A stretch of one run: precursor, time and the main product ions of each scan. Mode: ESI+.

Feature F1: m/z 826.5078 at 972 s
strong (>30%): 687.4294 389.1863 371.1758 329.1659 311.1561 283.1617
medium (5-30%): 688.4321 627.4088 567.3889 431.1946 372.1788 353.1650 347.1761 330.1686 312.1586 301.1711 293.1455 285.1773 267.1665 265.1499 229.1165 211.1059 163.0709 109.0976
weak (<5%): 645.4199 523.3999 432.1986 390.1884 361.1903 343.1794 284.1637 273.1412 249.1521 239.2307 207.1327 83.0475

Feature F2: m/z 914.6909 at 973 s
strong (>30%): 559.4208 543.4259 507.3542 491.3604 251.1940 95.0835
medium (5-30%): 811.6264 795.6300 743.5641 577.4302 560.4246 544.4300 505.3751 492.3641 489.3455 477.3454 461.3508 439.2950 409.2838 309.2347 257.1671 235.1990 217.1906 183.1327 165.1243 153.1242 149.1289 147.1127 137.1300 135.1136 133.0980 123.1141 121.0980 109.0985 107.0827 81.0681

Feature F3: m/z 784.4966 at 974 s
strong (>30%): 645.4190 357.1973 315.1876 297.1770
medium (5-30%): 646.4307 417.2159 407.3571 339.1876 329.2004 311.1937 298.1797 287.1923 279.1675 269.1828 241.1546 211.1995 121.0994
weak (<5%): 767.4487 525.3837 441.3609 375.2012 316.1893 257.1484 255.1687 255.1318 251.1742 241.1154 239.1369 227.1019 175.1423 173.0981 161.1270 161.0944 109.0977 107.0828 95.0840

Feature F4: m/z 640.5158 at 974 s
strong (>30%): 589.4678 467.3625 333.2339 313.2666 259.1992
medium (5-30%): 590.4710 587.4545 571.4592 507.3898 468.3649 349.2283 334.2350 314.2683 275.1933 260.2012 257.1845 241.1882 239.2323 227.1213 161.1282 159.1126 155.1027 147.1129 145.0973 137.0929 133.0981 121.0982 119.0829 109.0983 95.0832 93.0677
weak (<5%): 229.1362 173.1258 135.1132 81.0679 79.0523

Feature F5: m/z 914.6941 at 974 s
strong (>30%): 559.4222 543.4269 507.3544 491.3615 251.1941 235.1995 135.1134 95.0838
medium (5-30%): 795.6332 577.4313 505.3743 492.3627 489.3439 477.3473 461.3503 439.2937 409.2829 325.2280 309.2344 257.1681 233.1844 217.1895 183.1329 165.1230 161.1272 153.1240 149.1284 147.1134 137.1286 133.0973 123.1137 121.0985 109.0988 107.0831 93.0677 81.0683

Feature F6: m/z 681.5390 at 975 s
strong (>30%): 165.1203 149.0926 123.1141 121.1005 109.0621 95.0489 81.0680
medium (5-30%): 509.3542 508.3577 309.2011 306.1328 279.1511 231.2022 199.1515 189.0915 181.1232 163.1108 163.0733 163.0683 161.1314 161.0918 150.0645 148.1009 145.0997 137.1399 137.0549 135.1129 133.0965 125.0574 123.0754 123.0399 111.0753 109.1002 107.0811 95.0836 93.0685

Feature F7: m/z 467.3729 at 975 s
strong (>30%): 363.3176 173.1149 155.1025 109.0980 95.0819
medium (5-30%): 451.3519 450.3575 433.3545 421.3584 354.1577 327.1503 239.2225 229.0348 227.8690 214.0944 205.1840 191.1773 189.1160 187.0767 173.1454 165.1572 161.0583 159.0378 152.9847 151.1512 141.1601 139.0987 137.1234 133.0928 127.0760 124.1197 119.0879 101.0578 99.0753 85.0975 83.0962

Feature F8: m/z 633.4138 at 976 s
strong (>30%): 165.1227
medium (5-30%): 615.3939 287.1926 209.1476 205.1544 193.1562 191.1391 181.1199 179.1006 177.1257 161.1307 135.1137 135.0771 123.0773 121.0980 95.0462
weak (<5%): 435.2800 341.2040 235.1641 233.1460 221.1461 207.1314 187.1428 173.0915 163.1122 158.0961 157.0977 147.1115 133.0962 131.0826 119.0825 109.0980 109.0614 107.0848 105.0683 83.0819

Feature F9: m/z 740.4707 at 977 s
strong (>30%): 663.4100 313.1703 295.1611
medium (5-30%): 664.4184 541.3775 523.3687 435.2043 331.1837 314.1736 296.1671 287.1555 285.1763 283.2172 267.1653 241.1565 211.1988
weak (<5%): 663.4861 542.3805 277.1542 271.1566 239.1350 215.1366 179.0997 163.0692 105.0311

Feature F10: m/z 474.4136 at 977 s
strong (>30%): 439.3663 313.2647 201.1433
medium (5-30%): 440.3745 314.2675 202.1479 127.1088

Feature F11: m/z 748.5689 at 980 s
strong (>30%): 455.3359 437.3279 427.3431 189.1595 175.1428 161.1274 121.1002 109.0984 107.0825 95.0830
medium (5-30%): 438.3327 421.3344 243.2039 231.1656 219.1661 217.1816 217.1548 205.1530 203.1753 201.1553 199.1418 191.1720 187.1425 177.1571 175.1067 173.1246 163.1540 159.1123 149.1283 149.0910 147.1128 145.0995 135.1138 133.0962 119.0841 93.0664

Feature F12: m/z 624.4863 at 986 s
strong (>30%): 589.4317 351.2070 333.2332 313.2652 277.1725 259.1983
medium (5-30%): 590.4331 571.4559 314.2685 295.1816 278.1751 249.1779 241.1882 231.1676 161.1273 147.1137 137.0565 133.0988
weak (<5%): 352.2101 334.2373 315.2232 260.2028 239.2285 231.2050 203.1742 183.0976 175.1444 171.1127 159.1136 149.1289 135.1129 121.0976 119.0832 111.0412 109.0987 95.0830

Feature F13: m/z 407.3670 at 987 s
strong (>30%): 217.1894 205.1897 191.1746 189.1583 161.1286 109.0985
medium (5-30%): 351.2932 297.2518 255.2014 245.2207 243.2042 229.1897 219.2048 215.1749 206.1933 203.1731 201.1591 187.1425 177.1586 175.1424 173.1276 163.1443 159.1115 149.1279 147.1136 145.0981 137.1289 135.1146 133.0974 123.1141 121.0979 119.0825 107.0832 105.0672 95.0833 81.0677

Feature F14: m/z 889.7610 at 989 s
strong (>30%): 429.3607
medium (5-30%): 443.3763 430.3638 425.3672 207.1689 165.0870
weak (<5%): 407.3579 205.1897 189.1570 163.1085

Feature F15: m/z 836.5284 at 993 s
strong (>30%): 697.4509 577.4081 559.3969 315.1867 297.1777
medium (5-30%): 819.4902 698.4497 679.4403 637.4217 619.4165 578.4114 560.4000 541.3917 539.2440 531.4100 417.2149 375.2059 357.1947 339.1876 311.1901 299.1918 298.1781 287.1916 283.1649 279.2273 279.1662 269.1832 255.1643 241.1476 241.1157 223.1428 161.0898 123.1139 119.0817 109.0991 105.0317

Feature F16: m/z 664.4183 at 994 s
strong (>30%): 179.1012 165.1228 163.0706
medium (5-30%): 387.1062 343.1806 313.2636 312.1977 249.1409 203.1295 203.1022 191.1382 189.1230 171.1116 166.1267 165.0883 164.0773 163.1053 161.1285 161.0898 151.1097 151.0700 149.0592 147.1127 137.0923 137.0546 135.1122 135.0767 133.1006 123.1142 123.0765 121.0980 109.0622 107.0835 95.0848 95.0463 93.0670

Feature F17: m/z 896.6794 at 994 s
strong (>30%): 575.4130 559.4207 507.3534 251.1937
medium (5-30%): 827.6126 811.6218 809.6100 741.5471 576.4195 560.4246 543.4266 521.3651 508.3579 507.4216 505.3720 491.3607 477.3393 473.3521 325.2291 269.1995 252.1951 233.1825 223.1995 167.1369 149.1297 147.1137 135.1128 133.0976 127.0729 123.1134 121.0984 109.0989 95.0825 85.0622 81.0682
weak (<5%): 257.1654

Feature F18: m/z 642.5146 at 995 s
strong (>30%): 573.4678 441.3607 407.3554 343.2896 337.2667 325.2793 313.2651 311.2492 191.1748 167.1017 109.0981
medium (5-30%): 607.4678 521.4057 465.3477 442.3622 408.3579 369.2509 351.2419 339.2757 314.2679 309.2366 301.2801 299.2687 277.2091 217.1888 203.1747 189.1579 175.1442 161.1285 149.1294 137.1302 135.1128 133.0987 121.0979 119.0812 95.0825

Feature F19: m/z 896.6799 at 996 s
strong (>30%): 575.4149 559.4210 507.3545 251.1937
medium (5-30%): 827.6182 812.6207 811.6214 809.6025 741.5483 576.4190 560.4237 543.4272 541.4097 521.3698 508.3573 505.3751 493.3408 491.3589 489.3446 477.3443 473.3489 409.2833 325.2270 257.1674 252.1969 233.1824 223.1994 215.1735 167.1387 147.1129 135.1134 123.1137 121.0981 109.0983 95.0833 81.0684

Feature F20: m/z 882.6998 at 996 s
strong (>30%): 743.5615 543.4246 491.3591
medium (5-30%): 811.6185 795.6281 758.5828 757.5849 744.5706 729.5443 726.5580 725.5488 629.4951 577.4316 561.4410 559.4194 544.4285 505.3745 503.3693 492.3609 477.3453 309.2354 257.1705 251.1949 235.1988 217.1886 175.1454 151.1442 149.1274 147.1120 137.1290 135.1141 123.1127 109.0986 97.0990 95.0830 81.0680

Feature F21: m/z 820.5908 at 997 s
strong (>30%): 641.4971 363.2791 335.2487
medium (5-30%): 642.4946 624.4882 623.4797 441.3262 411.3481 395.3617 365.2936 364.2816 361.2593 337.2662 336.2543 333.2356 289.2430 287.2297 261.2117 259.1953 241.1863 173.1291 161.1312 159.1103 149.1289 147.1124 135.1134 121.0979 109.0972 95.0834 81.0694
weak (<5%): 412.3546 394.3390 393.3494 243.2055 187.1459 137.1294

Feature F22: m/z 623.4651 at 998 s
strong (>30%): 589.4478 588.4523 587.4509 421.3407 349.2264 314.2660 313.2636 275.1919 189.1578 161.1290 151.1078 147.1124 135.1136 133.0971 121.0989 109.0991
medium (5-30%): 411.3098 411.2780 377.3089 333.2297 276.1950 259.1947 215.1722 203.1725 201.1572 191.1752 175.1458 173.1288 159.1114 149.1280 149.0915 145.0971 107.0826 105.0662 95.0833 81.0700

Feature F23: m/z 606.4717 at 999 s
strong (>30%): 195.0589 177.0497
medium (5-30%): 555.4222 527.4301 183.0952 145.0234 137.0569
weak (<5%): 528.4317 431.3730 429.3645 319.1818 301.1724 275.1914 203.1733 196.0620 191.1754 178.0567 175.0709 163.0730 151.1065 147.1123 135.1125 133.0989 123.1118 111.1106 109.0977 97.0967 95.0829

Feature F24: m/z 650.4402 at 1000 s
strong (>30%): 615.4792 614.4681 339.2796 333.2347 259.1986 165.1241 147.1133 135.1136 133.0989 123.1141 121.0990 95.0463
medium (5-30%): 597.4707 465.3179 337.2613 336.2507 334.2346 272.2086 181.1097 180.1090 179.1387 173.0909 163.1064 161.1303 161.0908 151.1066 145.0976 131.0831 123.0777 119.0832 109.0993 109.0611 107.0809 105.0655 95.0824 83.0836

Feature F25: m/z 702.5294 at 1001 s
strong (>30%): 313.1700 295.1609 203.1005 191.0650 163.0717 161.0918 143.0816
medium (5-30%): 569.4033 314.1722 296.1660 285.1772 277.1519 271.1618 267.1672 253.1531 249.1564 229.1186 225.1387 225.1211 219.0955 209.1272 199.1401 199.1063 191.1032 189.0853 187.1056 185.0917 175.1079 173.0913 157.0967 145.0987 139.0744 135.0766 121.0969
weak (<5%): 411.2385 192.0679

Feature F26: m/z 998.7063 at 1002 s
strong (>30%): 507.3897 479.3582 467.3629 313.2647 283.1506 283.1451 275.1945 273.1776 239.2309 209.1096 193.1211 175.1422 163.1102 159.1150 157.0956 155.1006 149.1276 149.0959 147.1113 145.0950 137.0925 135.1118 129.0844 129.0718 121.0979 119.0818 117.0662 109.0988 107.0827 97.0623 95.0828 95.0443 93.0668 91.0530 83.0832 81.0685

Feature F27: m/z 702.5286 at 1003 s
strong (>30%): 313.1706 295.1590 267.1669 203.1014 191.0651 163.0720 161.0922 143.0807
medium (5-30%): 702.5241 407.3619 342.2961 341.2956 341.2606 314.1758 296.1612 285.1797 277.1510 253.1522 249.1551 229.1118 226.1479 225.1401 199.1447 191.0960 189.0840 185.0880 173.1257 173.0900 157.0967 155.0760 136.0856 135.0762 133.0963 131.0825 121.0980 119.0842

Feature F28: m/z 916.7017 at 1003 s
strong (>30%): 561.4370 507.3568 493.3739 492.3633 491.3593 439.2933 309.2366 257.1677 251.1904 149.1292 147.1137 133.0968 123.1133 109.0987 95.0826 93.0653 81.0673
medium (5-30%): 579.4546 546.4373 545.4354 509.3664 503.3963 479.3545 477.3397 437.3154 423.3023 409.2809 233.1793 183.1325 161.1270 159.1133 135.1145 121.0957 111.1188 107.0848 85.0643

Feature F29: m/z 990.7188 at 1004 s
strong (>30%): 529.3723 489.3415 277.2061 275.1918 261.2129 259.1988 243.2022 195.1312 173.1258 163.1427 161.1267 159.1109 149.1275 147.1121 145.0968 137.0918 135.1138 133.0981 131.0820 123.1138 121.0979 119.0833 109.0974 107.0829 105.0679 99.0775 95.0827 93.0669 91.0516 81.0689
medium (5-30%): 311.1556 177.1228 171.1088 151.1078 125.0923 79.0527

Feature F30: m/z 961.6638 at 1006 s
strong (>30%): 620.5154 619.5100 342.2985 341.2953 336.2510 335.2479 261.2133
medium (5-30%): 621.5175 602.5027 601.5025 262.2165 243.2039 163.0553 145.0452
weak (<5%): 603.5078 343.3002 337.2514 317.2390 267.2641 173.1285 164.0584 163.1457 149.1289 135.1138 127.0355 123.1130 121.0975 109.0974 95.0836 91.0368

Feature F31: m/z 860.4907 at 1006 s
strong (>30%): 721.4109 315.1861 297.1762 279.1668 105.0307
medium (5-30%): 722.4134 599.3746 521.2403 497.3491 461.2173 419.2060 401.2003 358.2010 357.1924 339.1870 298.1826 287.1914 269.1826 251.1702 241.1520 241.1149 227.0985 183.1688 109.0972
weak (<5%): 661.3932 539.3563 399.2016 281.1480 280.1665 255.1333 211.1049 173.0903 123.1136 123.0392 107.0826 106.0357

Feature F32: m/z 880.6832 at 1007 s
strong (>30%): 559.4175 251.1927
medium (5-30%): 827.6160 812.6269 811.6204 809.6028 575.4144 560.4252 543.4281 521.3707 507.3534 493.3327 491.3573 325.2286 235.1981 167.1380 109.0984 95.0829 81.0678
weak (<5%): 828.6220 773.5805 741.5450 541.4115 508.3599 505.3724 473.3459 269.2038 223.1948 149.1277 147.1134 137.1291 133.0977 123.1125 121.0974 119.0808 97.0606

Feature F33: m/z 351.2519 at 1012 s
strong (>30%): 277.2061
medium (5-30%): 333.2364 278.2175 259.2038 241.1871 231.9223 213.1453 213.1060 207.1284 199.1408 185.1372 175.1622 175.1423 175.1056 165.1304 162.1307 161.1280 152.1103 151.1033 149.1275 147.1108 145.1146 139.1136 139.0702 135.1122 133.0974 121.0601 117.0627 109.0988 107.0831 107.0674 99.0792 97.0592 95.0811 93.0687 81.0672

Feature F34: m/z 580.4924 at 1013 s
strong (>30%): 562.4607 298.2695 280.2566 262.2434 255.2242 121.0233
medium (5-30%): 563.4783 563.4520 552.2040 544.4896 521.1912 520.1917 519.1865 477.1965 477.1846 407.3568 342.2533 325.2331 300.2480 282.2409 281.2644 273.2127 263.2524 263.2336 245.2177 219.2035 177.1584 177.0526 167.1374 147.1379 123.1150 109.0636 95.0874 94.9402 81.0672 79.0502

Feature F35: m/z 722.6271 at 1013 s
strong (>30%): 580.4771
medium (5-30%): 704.5951 608.5060 581.4751 562.4648 280.2544
weak (<5%): 705.6019 609.5153 594.4923 590.4969 580.5953 566.4633 563.4718 544.4541 342.2547 300.2423 298.2643 263.2353 262.2437 255.2229 245.2261

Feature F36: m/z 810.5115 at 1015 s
strong (>30%): 671.4322 355.1796 313.1697 295.1607 285.1760
medium (5-30%): 672.4357 551.3965 415.1971 373.1909 356.1848 345.1961 327.1862 296.1642 286.1787 267.1657 251.1712 239.2288 213.1217 105.0313
weak (<5%): 671.5161 611.4117 569.4062 552.3990 477.2147 416.2006 331.1799 314.1715 275.1539 249.1527 249.1058 231.1328 209.1242 189.1208 187.1069 109.0976 83.0482

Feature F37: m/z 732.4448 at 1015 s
strong (>30%): 655.3807 595.3613
medium (5-30%): 656.3821 596.3660 315.1870 297.1752
weak (<5%): 612.3830 314.2042 299.1917

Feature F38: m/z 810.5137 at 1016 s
strong (>30%): 671.4337 355.1802 313.1708 295.1603 285.1767
medium (5-30%): 672.4357 551.3940 415.1986 373.1886 356.1834 345.1952 327.1854 296.1639 286.1789 267.1658 251.1722 213.1216 105.0306
weak (<5%): 611.4102 569.4067 416.2022 331.1804 314.1745 275.1540 273.1378 249.1559 249.1054 241.1121 239.2305 231.1325 217.0789 187.1057 109.0981 83.0471

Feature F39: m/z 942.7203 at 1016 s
strong (>30%): 587.4467 571.4527 519.3906 507.3515 491.3590 309.2343 251.1933 147.1127 135.1137 123.1141 121.0976 109.0984 107.0813 95.0830 81.0678
medium (5-30%): 823.6568 559.4207 543.4242 535.3858 505.3766 439.2938 409.2819 279.2235 257.1687 235.1986 217.1885 183.1306 175.1416 165.1222 161.1254 149.1281 137.1286 119.0826 105.0670 97.0621 93.0684

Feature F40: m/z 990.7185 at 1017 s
strong (>30%): 611.4477 595.4539 337.2623 310.1474 275.1933 263.2287 261.2169 259.1968 257.1868 241.1785 173.1259 171.1098 161.1261 159.1116 155.1018 151.1073 149.1281 149.0934 147.1136 145.0986 135.1122 135.0778 133.0976 131.0798 123.1126 121.0968 119.0807 117.0672 109.0974 107.0828 105.0669 99.0775 95.0821 93.0659 81.0676 79.0522

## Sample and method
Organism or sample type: Euphorbia cyparissias
Mass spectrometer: Maxis II q-TOF
Preparation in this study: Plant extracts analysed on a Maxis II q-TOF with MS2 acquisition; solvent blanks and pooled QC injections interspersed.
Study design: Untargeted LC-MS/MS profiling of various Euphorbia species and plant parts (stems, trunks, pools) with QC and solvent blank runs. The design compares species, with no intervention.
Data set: Various plant parts
